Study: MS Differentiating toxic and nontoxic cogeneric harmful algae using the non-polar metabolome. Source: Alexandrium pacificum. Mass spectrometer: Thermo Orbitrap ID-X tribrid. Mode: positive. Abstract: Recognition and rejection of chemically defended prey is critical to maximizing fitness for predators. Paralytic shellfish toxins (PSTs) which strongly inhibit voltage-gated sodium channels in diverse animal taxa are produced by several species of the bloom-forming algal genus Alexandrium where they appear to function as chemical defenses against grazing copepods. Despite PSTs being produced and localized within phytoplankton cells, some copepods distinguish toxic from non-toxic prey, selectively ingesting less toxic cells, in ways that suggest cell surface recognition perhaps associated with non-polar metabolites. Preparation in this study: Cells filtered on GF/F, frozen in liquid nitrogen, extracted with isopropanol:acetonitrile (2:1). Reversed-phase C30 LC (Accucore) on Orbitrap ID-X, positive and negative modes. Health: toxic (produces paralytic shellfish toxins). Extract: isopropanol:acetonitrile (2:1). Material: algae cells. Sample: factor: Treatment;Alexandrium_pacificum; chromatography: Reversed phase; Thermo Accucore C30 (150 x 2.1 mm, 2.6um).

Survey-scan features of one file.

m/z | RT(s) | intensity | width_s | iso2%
896.771 | 463 | 3.2e6 | 3 | 17
1693.425 | 463 | 1.3e6 | 4 | -
950.729 | 463 | 1.2e6 | 6 | -
766.708 | 463 | 9.5e5 | 6 | -
1717.428 | 463 | 2.8e6 | 4 | 91
1743.443 | 463 | 2.5e6 | 3 | 74
752.692 | 463 | 1.8e6 | 4 | -
1793.460 | 463 | 1.3e6 | 7 | -
1824.431 | 463 | 1.0e6 | 4 | -
1774.414 | 463 | 8.1e5 | 3 | -
682.614 | 463 | 7.2e5 | 6 | -
1672.368 | 463 | 6.0e5 | 4 | -
1028.864 | 464 | 3.1e6 | 6 | 28
974.817 | 464 | 2.4e6 | 6 | 29
940.796 | 464 | 1.6e6 | 3 | -
173.448 | 464 | 1.4e6 | 9 | -
949.726 | 464 | 1.1e6 | 7 | -
798.719 | 464 | 1.1e6 | 4 | -
665.587 | 464 | 8.1e5 | 4 | -
939.684 | 464 | 7.0e5 | 6 | -
1670.423 | 464 | 6.3e5 | 3 | -
972.837 | 464 | 5.6e5 | 4 | -
297.242 | 464 | 5.5e5 | 4 | -
804.708 | 465 | 2.1e6 | 5 | -
173.449 | 465 | 1.6e6 | 8 | -
1000.745 | 465 | 1.3e6 | 6 | -
956.771 | 465 | 1.2e6 | 4 | -
1899.520 | 465 | 8.2e5 | 3 | -
997.795 | 465 | 4.2e6 | 5 | -
1895.506 | 465 | 3.5e6 | 4 | 90
902.760 | 465 | 3.5e6 | 5 | -
1845.490 | 465 | 3.3e6 | 4 | 74
947.779 | 465 | 2.5e6 | 4 | -
1641.397 | 465 | 1.8e6 | 6 | 57
1874.446 | 465 | 1.1e6 | 4 | 89
1797.481 | 465 | 1.1e6 | 5 | -
959.781 | 465 | 1.0e6 | 4 | -
745.632 | 465 | 9.3e5 | 6 | -
573.488 | 465 | 8.4e5 | 5 | -
998.797 | 465 | 7.9e5 | 4 | -
